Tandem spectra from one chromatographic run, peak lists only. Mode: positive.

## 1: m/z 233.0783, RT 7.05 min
232.1480 33
232.9905 40
233.0383 100
233.0778 999
233.2059 21

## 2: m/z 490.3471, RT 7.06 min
95.0811 43
193.1168 34
195.1029 31
209.1930 40
233.0797 53
261.2202 37
263.2326 47
318.1990 45
333.2461 25
335.2273 43
374.2655 531
375.2651 111
432.3038 29
446.3630 145
447.3276 30
447.3640 108
487.3651 37
487.3802 51
488.3116 26
488.3470 53
488.3794 77
490.3537 999

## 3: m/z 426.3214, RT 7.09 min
96.0904 146
116.0702 259
125.0993 157
144.0643 797
162.0774 545
179.0731 242
180.9927 160
207.0651 238
207.1237 141
225.0774 999
243.0854 212
255.1409 198
256.2667 325
265.2541 146
281.1363 249
299.1458 390
309.2090 169
355.2151 442
388.3291 179
424.2802 221
424.3455 298
426.3251 893

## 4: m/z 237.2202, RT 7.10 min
95.0837 276
97.0707 148
105.0366 70
110.1016 92
112.0867 62
123.1220 61
127.1082 49
135.1163 193
151.1449 66
153.0758 20
153.1295 57
163.0721 81
163.1539 16
164.1287 93
181.1267 58
202.1523 62
219.2062 205
220.2029 57
235.2051 55
237.2167 999

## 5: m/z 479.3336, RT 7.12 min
123.0794 314
167.0682 181
169.0889 76
183.0959 236
197.0723 120
214.0767 105
221.1125 999
222.1151 131
235.1308 650
236.1300 86
249.1434 185
311.1857 199
319.2246 133
325.1930 67
337.1950 117
337.2354 173
353.2304 150
476.3633 107
477.2116 89
477.2476 118
477.3206 202
477.3738 122

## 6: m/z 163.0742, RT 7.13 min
105.0279 112
163.0728 999

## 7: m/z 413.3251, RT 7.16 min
113.0587 48
125.0984 83
125.1299 55
133.1001 47
141.0463 46
149.1167 48
173.1028 51
173.1307 96
179.1388 66
189.1091 86
211.1031 47
217.1872 51
217.2053 50
239.1283 48
251.1837 53
277.2142 75
397.3189 66
411.2035 51
411.2929 67
411.3227 58
411.3621 145
413.3196 999

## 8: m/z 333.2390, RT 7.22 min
75.0460 18
89.0469 24
123.0809 22
149.0689 40
149.1242 17
150.0633 13
165.1199 22
193.1167 18
195.1422 12
201.1650 14
224.1259 10
239.2006 15
239.2331 24
276.2621 27
277.2694 43
296.2984 14
313.1274 11
313.2774 22
315.2360 12
331.2152 11
331.2413 14
333.2379 999

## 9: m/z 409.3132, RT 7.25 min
95.0899 310
107.0815 397
119.0882 195
161.1314 308
173.0759 200
173.1125 198
189.0964 290
191.1052 703
231.2131 330
249.1582 240
269.1774 184
277.1991 278
283.2270 186
285.1838 341
293.2147 285
309.3159 184
375.3024 225
381.2937 227
391.2898 317
392.3072 218
407.2642 211
409.3127 999

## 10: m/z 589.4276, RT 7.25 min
93.0719 29
119.0895 28
141.1270 46
183.1348 104
189.1070 38
251.2304 31
277.2217 66
279.2290 216
288.1841 29
291.1919 31
294.2054 29
295.2180 36
297.2514 29
305.2699 39
311.2075 66
311.2588 440
312.2612 45
411.3476 34
573.4396 30
586.4361 36
587.2546 28
589.4280 999

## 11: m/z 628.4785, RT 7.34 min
121.0351 83
188.1384 82
236.1446 603
244.2128 117
275.1692 77
275.2012 145
277.2122 78
278.2147 86
279.2352 196
293.2112 143
295.2350 236
318.2186 81
333.1924 175
333.2283 103
335.2183 92
390.2305 131
437.3148 105
474.3712 216
592.4077 107
609.4523 107
625.4161 139
628.4779 999

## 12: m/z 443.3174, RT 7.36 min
95.0810 228
97.0983 210
173.0975 561
187.0694 713
211.1564 216
259.0292 262
281.1598 256
283.1463 333
283.2408 330
291.1842 345
367.3203 271
389.3001 231
407.2519 278
407.2936 540
408.2899 256
423.3286 238
425.3030 410
427.2606 222
427.3147 432
441.2809 762
441.3143 999
441.3705 238

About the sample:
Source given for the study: environmental samples
MS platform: maXis
Method: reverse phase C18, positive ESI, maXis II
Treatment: cadaver decomposition
Setting: temperate forest facility
Material: soil swab near human cadaver
Title: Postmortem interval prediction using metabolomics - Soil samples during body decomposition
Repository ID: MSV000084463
